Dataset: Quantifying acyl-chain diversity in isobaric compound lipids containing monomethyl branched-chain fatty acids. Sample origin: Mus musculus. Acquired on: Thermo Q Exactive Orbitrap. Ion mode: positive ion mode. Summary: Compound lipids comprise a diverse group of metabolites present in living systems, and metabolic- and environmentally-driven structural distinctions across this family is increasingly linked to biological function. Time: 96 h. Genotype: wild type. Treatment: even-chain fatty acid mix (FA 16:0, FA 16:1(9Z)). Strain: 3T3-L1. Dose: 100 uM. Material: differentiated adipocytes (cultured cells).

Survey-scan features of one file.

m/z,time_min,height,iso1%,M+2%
865.7606,27.17,2.0e5,-,-
551.5378,27.19,1.1e6,43,-
1062.9626,27.20,1.9e5,74,-
944.8624,27.22,1.6e6,69,-
779.7478,27.22,1.4e6,49,18
537.4896,27.22,7.5e5,38,-
866.8529,27.22,6.1e5,61,19
825.8061,27.22,4.5e5,23,-
838.8204,27.22,3.9e5,52,21
801.7296,27.23,2.0e6,52,15
880.8684,27.23,4.1e5,73,19
817.7040,27.23,2.9e5,-,-
949.8187,27.23,1.8e5,76,-
792.7067,27.26,2.2e6,56,-
890.8145,27.26,2.2e6,53,-
902.8148,27.26,1.4e6,56,-
797.7413,27.26,1.3e6,27,-
827.7077,27.26,1.2e6,63,9
860.7685,27.26,1.2e6,68,-
549.4879,27.26,1.2e6,36,-
832.7383,27.26,1.2e6,72,-
855.7400,27.26,1.1e6,-,-
825.6941,27.26,1.0e6,61,-
853.7252,27.26,1.0e6,-,-
780.7069,27.26,6.9e5,58,-
766.6910,27.26,6.2e5,41,-
782.7224,27.26,6.0e5,-,-
872.7727,27.26,5.8e5,57,-
240.2681,27.26,5.3e5,17,-
790.6915,27.26,4.8e5,-,-
768.7051,27.26,3.4e5,-,-
547.4716,27.26,3.2e5,-,-
565.5665,27.26,3.1e5,-,-
938.8525,27.26,3.1e5,69,29
917.8344,27.26,3.0e5,-,-
799.6780,27.26,2.9e5,-,-
509.4924,27.26,2.6e5,-,-
523.4733,27.26,2.2e5,-,-
900.8370,27.26,1.9e5,81,-
535.4720,27.26,1.8e5,-,-
593.5970,27.26,1.7e5,-,-
813.7299,27.27,7.1e5,56,-
893.7927,27.27,2.0e5,55,-
888.8373,27.29,8.1e5,68,-
923.8034,27.29,7.0e5,64,23
871.7710,27.29,3.6e5,-,-
988.9258,27.29,3.4e5,67,24
1002.9417,27.29,2.7e5,67,-
917.7933,27.33,2.0e5,-,-
912.8373,27.34,7.3e5,66,27
874.8218,27.35,2.7e5,-,-
589.5548,27.37,1.3e6,-,-
846.7980,27.38,3.8e5,27,-
590.5582,27.39,5.9e5,-,-
934.8756,27.39,5.5e5,73,-
946.9161,27.39,3.3e5,71,-
904.8706,27.39,2.4e5,67,-
883.7488,27.39,2.2e5,65,32
897.7873,27.40,2.2e6,64,21
867.7764,27.40,1.8e6,58,19
962.9102,27.40,9.2e5,75,26
948.8925,27.40,6.3e5,74,-
845.7949,27.40,5.9e5,-,-
890.8540,27.40,4.9e5,60,-
932.9004,27.40,4.7e5,70,-
918.8837,27.40,1.9e5,70,-
976.9260,27.41,8.2e5,64,21
913.7620,27.41,5.0e5,63,34
591.5350,27.41,2.1e5,-,-
605.5502,27.41,1.7e5,44,-
850.7844,27.43,2.2e6,-,-
877.8032,27.43,6.3e5,-,-
810.7519,27.43,5.0e5,49,-
839.7848,27.43,2.1e5,-,-
591.5703,27.47,3.6e5,42,-
864.8331,27.49,1.6e6,52,-
819.7792,27.50,2.0e6,60,16
577.5183,27.50,1.3e6,49,-
906.8839,27.50,1.3e6,68,8
936.8942,27.50,9.1e5,68,23
920.8996,27.50,8.9e5,67,-
878.8525,27.50,6.7e5,56,-
892.8685,27.50,6.1e5,68,-
857.7346,27.50,5.6e5,65,27
930.8469,27.50,4.1e5,69,-
1102.9942,27.50,3.4e5,76,47
579.5342,27.50,2.5e5,52,-
896.8506,27.50,2.3e5,-,-
851.8244,27.50,1.8e5,-,-
820.7377,27.52,2.5e6,62,-
850.7834,27.52,2.2e6,56,-
848.7688,27.52,2.2e6,66,-
871.7713,27.52,1.8e6,72,19
824.7681,27.52,1.6e6,54,16
876.7995,27.52,1.0e6,54,-
808.7379,27.52,1.0e6,54,-
834.7539,27.52,9.0e5,61,-
818.7222,27.52,8.8e5,49,-
846.7534,27.52,8.6e5,65,-
794.7222,27.52,8.1e5,46,-
950.9097,27.52,6.9e5,63,21
874.7836,27.52,6.6e5,54,-
908.8561,27.52,5.9e5,62,21
806.7224,27.52,5.5e5,60,-
862.7836,27.52,4.8e5,59,-
792.7065,27.52,4.6e5,49,-
796.7372,27.52,4.6e5,51,-
887.7451,27.52,4.4e5,56,26
864.7990,27.52,4.1e5,70,-
832.7377,27.52,2.7e5,76,-
860.7708,27.52,2.4e5,76,-
593.5485,27.52,2.4e5,39,-
827.7088,27.52,2.3e5,-,-
825.6939,27.52,2.3e5,-,-
565.5178,27.52,2.2e5,42,-
780.7069,27.52,2.1e5,-,-
902.8154,27.52,2.1e5,67,-
922.8741,27.53,6.9e5,61,21
535.5078,27.56,5.6e5,37,-
848.8060,27.56,4.1e5,61,-
565.5515,27.57,9.2e5,-,-
1081.9337,27.57,1.7e5,87,36
1076.9780,27.60,3.8e5,71,35
884.8205,27.62,1.2e6,63,25
839.8239,27.62,1.0e6,25,6
369.3508,27.62,5.3e5,33,-
613.5701,27.62,4.5e5,40,-
566.5575,27.62,4.3e5,25,-
963.8341,27.62,3.7e5,70,-
824.8058,27.62,3.0e5,-,-
549.4875,27.62,2.6e5,-,-
986.9059,27.62,1.8e5,50,-
1042.9727,27.62,1.7e5,49,-
985.8968,27.62,1.7e5,-,-
880.8682,27.63,1.7e6,64,20
894.8836,27.63,1.1e6,62,20
866.8529,27.63,9.1e5,56,17
852.8366,27.63,7.9e5,56,22
831.7193,27.63,6.6e5,55,19
914.8529,27.63,3.3e5,69,24
523.5073,27.63,2.7e5,45,-
1608.5030,27.63,2.2e5,121,71
509.4924,27.65,2.8e5,-,-
988.9257,27.65,2.6e5,67,-
1206.0229,27.65,1.7e5,75,-
937.8188,27.67,9.0e5,68,24
975.9136,27.67,1.8e5,-,-
822.7905,27.68,3.1e5,53,-
953.7928,27.68,2.1e5,68,-
850.8214,27.69,2.7e5,-,-
1002.9418,27.70,3.9e5,66,29
1016.9571,27.70,3.1e5,75,29
961.8944,27.70,2.9e5,-,-
974.9093,27.71,1.9e5,-,-
888.8379,27.75,3.9e5,64,21
913.8094,27.79,3.7e5,25,-
876.8375,27.81,4.9e5,-,-
605.5496,27.81,2.1e5,54,-
881.7921,27.81,1.7e5,-,-
911.8030,27.81,1.7e6,63,-
976.9259,27.81,8.9e5,63,24
990.9415,27.81,6.8e5,64,22
962.9096,27.81,5.1e5,62,-
927.7769,27.81,4.1e5,59,25
806.7228,27.82,2.3e6,53,-
878.8133,27.82,2.2e6,51,-
862.7843,27.82,2.1e6,57,-
792.7070,27.82,1.9e6,51,-
810.7526,27.82,1.8e6,43,-
874.7852,27.82,1.7e6,61,-
864.7997,27.82,1.7e6,50,-
796.7372,27.82,1.6e6,49,-
832.7382,27.82,1.1e6,54,-
892.8310,27.82,9.4e5,56,-
890.8150,27.82,9.3e5,63,-
904.8307,27.82,8.8e5,64,-
860.7697,27.82,7.7e5,72,-
549.4877,27.82,6.8e5,-,-
935.8779,27.82,6.2e5,-,-
902.8159,27.82,6.0e5,64,-
551.5030,27.82,5.8e5,-,-
827.7090,27.82,5.7e5,52,-
825.6936,27.82,5.4e5,55,-
780.7064,27.82,5.3e5,-,-
853.7247,27.82,5.2e5,56,-
577.5186,27.82,4.9e5,-,-
918.8468,27.82,4.9e5,70,-
948.8938,27.82,4.8e5,57,-
888.8001,27.82,4.4e5,-,-
782.7224,27.82,4.0e5,-,-
790.6914,27.82,4.0e5,-,-
855.7390,27.82,3.9e5,51,-
872.7681,27.82,2.9e5,-,-
768.7060,27.82,2.9e5,-,-
851.7086,27.82,2.0e5,-,-
881.7542,27.82,1.9e5,-,-
565.5673,27.82,1.7e5,48,-
575.5025,27.82,1.7e5,-,-
877.8408,27.86,3.5e5,-,-
920.9026,27.91,2.0e5,72,-
878.8531,27.91,1.9e5,70,-
886.7904,27.92,8.9e5,34,-
855.7767,27.92,5.5e5,69,18
579.5342,27.92,3.5e5,-,-
923.8814,27.92,2.6e5,-,-
850.8215,27.92,2.0e6,60,17
901.7615,27.92,3.4e5,-,-
607.5647,27.92,2.1e5,46,-
910.8645,27.92,1.8e5,23,-
834.7533,27.93,4.1e5,57,-
808.7376,27.93,3.7e5,52,-
833.7938,27.93,2.7e5,62,18
549.5233,27.93,2.2e5,-,-
885.7874,27.94,1.5e6,-,-
820.7382,27.94,1.0e6,54,-
848.7689,27.94,9.7e5,-,-
950.9102,27.94,9.6e5,68,27
964.9256,27.94,7.8e5,65,21
577.5544,27.94,6.5e5,43,-
922.8765,27.94,4.5e5,-,-
818.7228,27.94,3.9e5,51,-
846.7539,27.94,3.7e5,67,-
806.7229,27.94,2.6e5,71,-
877.8023,27.94,2.6e5,-,-
874.7857,27.94,2.4e5,-,-
792.7062,27.94,2.3e5,-,-
862.7840,27.94,2.2e5,-,-
936.8936,27.95,5.8e5,64,24
886.8366,27.95,3.9e5,63,-
973.8977,27.95,2.9e5,-,-
902.7645,27.95,2.1e5,43,-
863.8250,27.95,2.2e5,-,-
822.7534,27.97,1.3e6,59,-
850.7831,27.97,9.0e5,56,-
824.7681,27.97,7.6e5,46,-
849.7728,27.97,5.9e5,-,-
836.7690,27.97,4.9e5,56,-
972.8944,27.97,4.7e5,-,-
876.7995,27.97,4.0e5,-,-
794.7224,27.97,3.5e5,-,-
878.8140,27.97,3.3e5,66,-
864.7963,27.97,2.3e5,-,-
895.8501,27.97,2.1e5,36,-
904.8303,27.97,2.0e5,-,-
892.8301,27.97,1.7e5,-,-
974.9046,27.99,1.8e5,-,-
862.8219,28.00,3.6e5,-,-
551.5393,28.04,2.1e6,40,-
946.8792,28.04,1.6e6,-,-
829.7613,28.04,7.8e5,52,-
807.7768,28.04,3.4e5,60,-
825.8093,28.05,1.1e6,-,-
908.9000,28.05,1.8e5,73,-
565.5189,28.05,1.7e5,45,-
947.8824,28.06,1.0e6,41,-
894.8848,28.06,2.8e5,57,-
951.8353,28.06,2.2e5,65,23
824.8058,28.06,2.0e6,-,-
537.5239,28.06,6.9e5,32,8
523.5079,28.06,3.7e5,39,-
806.7944,28.06,2.5e5,-,-
553.5461,28.06,1.7e5,-,-
826.8127,28.07,3.3e5,-,-
565.5542,28.07,3.3e5,42,-
836.8064,28.10,2.9e5,57,28
872.8208,28.10,1.8e5,78,-
822.7533,28.14,1.9e6,50,-
848.7695,28.14,1.3e6,55,-
850.7841,28.14,1.2e6,54,-
836.7683,28.14,6.2e5,58,-
846.7543,28.14,5.9e5,53,-
834.7538,28.14,5.5e5,69,-
818.7229,28.14,5.2e5,54,-
808.7385,28.14,4.9e5,63,-
878.8151,28.14,4.1e5,48,-
806.7226,28.14,3.2e5,58,-
874.7859,28.14,3.0e5,68,-
792.7069,28.14,2.8e5,-,-
796.7376,28.14,2.7e5,57,-
904.8303,28.14,1.9e5,-,-
892.8260,28.14,1.8e5,-,-
820.7383,28.15,1.6e6,59,-
876.8003,28.15,6.0e5,53,-
825.7712,28.15,4.8e5,26,-
794.7222,28.15,4.7e5,52,-
862.7850,28.15,3.7e5,57,-
864.7987,28.15,3.3e5,50,-
810.7531,28.15,2.7e5,58,-
827.7084,28.15,1.9e5,-,-
860.7700,28.15,1.7e5,-,-
822.7537,28.18,2.0e6,54,-
820.7384,28.18,1.5e6,56,-
850.7849,28.18,1.5e6,54,-
848.7696,28.18,1.4e6,55,-
824.7672,28.18,1.1e6,-,-
836.7685,28.18,7.4e5,-,-
876.8006,28.18,6.3e5,64,-
808.7384,28.18,6.3e5,41,-
834.7539,28.18,5.9e5,57,-
846.7543,28.18,4.9e5,63,-
878.8149,28.18,4.9e5,-,-
818.7227,28.18,4.4e5,71,-
864.7990,28.18,4.3e5,46,-
795.7261,28.18,2.3e5,-,-
904.8302,28.18,2.1e5,-,-
825.6947,28.18,1.8e5,-,-
925.8191,28.21,1.9e5,67,-
920.8631,28.24,1.2e6,64,-
895.8079,28.24,2.2e5,64,-
822.7535,28.25,2.5e6,57,-
820.7381,28.25,2.0e6,55,-
848.7694,28.25,1.8e6,57,-
850.7844,28.25,1.6e6,53,27
836.7689,28.25,8.7e5,58,-
876.8005,28.25,7.6e5,58,-
846.7538,28.25,7.3e5,54,-
834.7539,28.25,7.0e5,62,-
808.7379,28.25,6.8e5,54,-
794.7225,28.25,6.1e5,55,-
818.7229,28.25,6.1e5,56,-
891.8565,28.25,5.0e5,-,-
878.8150,28.25,4.7e5,63,-
862.7851,28.25,4.7e5,65,-
864.7977,28.25,4.0e5,44,-
792.7067,28.25,3.6e5,57,-
874.7852,28.25,3.5e5,77,-
810.7532,28.25,3.3e5,53,-
806.7230,28.25,3.3e5,76,-
904.8304,28.25,2.9e5,-,-
832.7383,28.25,2.3e5,64,-
890.8158,28.25,1.9e5,-,-
797.7420,28.25,1.9e5,-,-
825.6941,28.25,1.8e5,40,-
860.7701,28.25,1.7e5,72,-
853.7239,28.25,1.7e5,-,-
890.8533,28.27,7.3e5,-,-
1105.0099,28.29,2.1e5,82,34
592.5739,28.31,3.5e5,-,-
892.8672,28.31,2.3e5,-,-
847.8103,28.33,2.4e5,-,-
563.5391,28.33,6.5e5,39,-
591.5704,28.34,7.9e5,-,-
864.8372,28.35,2.2e6,59,19
986.9101,28.35,8.3e5,66,-
869.7923,28.35,7.1e5,58,-
934.9162,28.36,2.4e5,80,24
899.8029,28.36,1.9e5,56,-
948.9310,28.36,1.7e5,69,-
894.8472,28.37,1.3e6,64,21
988.9194,28.40,2.9e5,-,-
912.8520,28.40,1.7e5,-,-
965.8499,28.44,3.6e5,68,-
1030.9726,28.44,1.7e5,-,-
824.7676,28.46,7.2e5,-,-
836.7688,28.46,5.3e5,-,-
876.8002,28.46,4.9e5,-,-
834.7536,28.46,4.7e5,53,-
808.7378,28.46,4.5e5,-,-
847.7565,28.46,2.5e5,-,-
864.7982,28.46,2.5e5,36,-
863.7879,28.46,1.8e5,-,-
879.8178,28.46,1.7e5,-,-
537.5233,28.47,1.1e6,45,11
894.8851,28.48,1.8e5,64,18
867.8558,28.48,1.7e5,33,-
565.5546,28.48,2.3e6,44,8
838.8213,28.48,2.3e6,55,17
822.7531,28.48,1.5e6,56,-
820.7378,28.48,1.2e6,53,-
848.7691,28.48,1.1e6,52,-
843.7767,28.48,8.9e5,52,19
850.7842,28.48,8.2e5,60,-
818.7226,28.48,3.9e5,56,-
846.7532,28.48,3.8e5,-,-
794.7219,28.48,3.5e5,52,-
821.7947,28.48,3.5e5,59,-
825.7724,28.48,3.0e5,-,-
862.7851,28.48,2.8e5,-,-
878.8139,28.48,2.7e5,-,-
837.7724,28.48,2.6e5,-,-
579.5337,28.48,2.5e5,39,-
806.7225,28.48,2.4e5,-,-
796.7366,28.48,2.3e5,-,-
792.7063,28.48,2.3e5,-,-
810.7527,28.48,2.3e5,-,-
874.7844,28.48,2.2e5,67,-
922.9154,28.48,2.2e5,67,-
809.7414,28.48,2.0e5,-,-
860.7593,28.48,1.7e5,-,-
908.9001,28.49,3.2e5,67,24
963.9064,28.49,1.7e5,-,-
886.8367,28.51,8.1e5,67,24
613.5703,28.51,3.0e5,-,-
369.3509,28.56,5.4e5,-,-
916.8696,28.57,1.7e5,-,-
836.7689,28.60,2.3e6,53,-
876.7999,28.60,1.9e6,59,-
834.7537,28.60,1.8e6,58,-
808.7379,28.60,1.7e6,51,-
846.7534,28.60,1.5e6,58,-
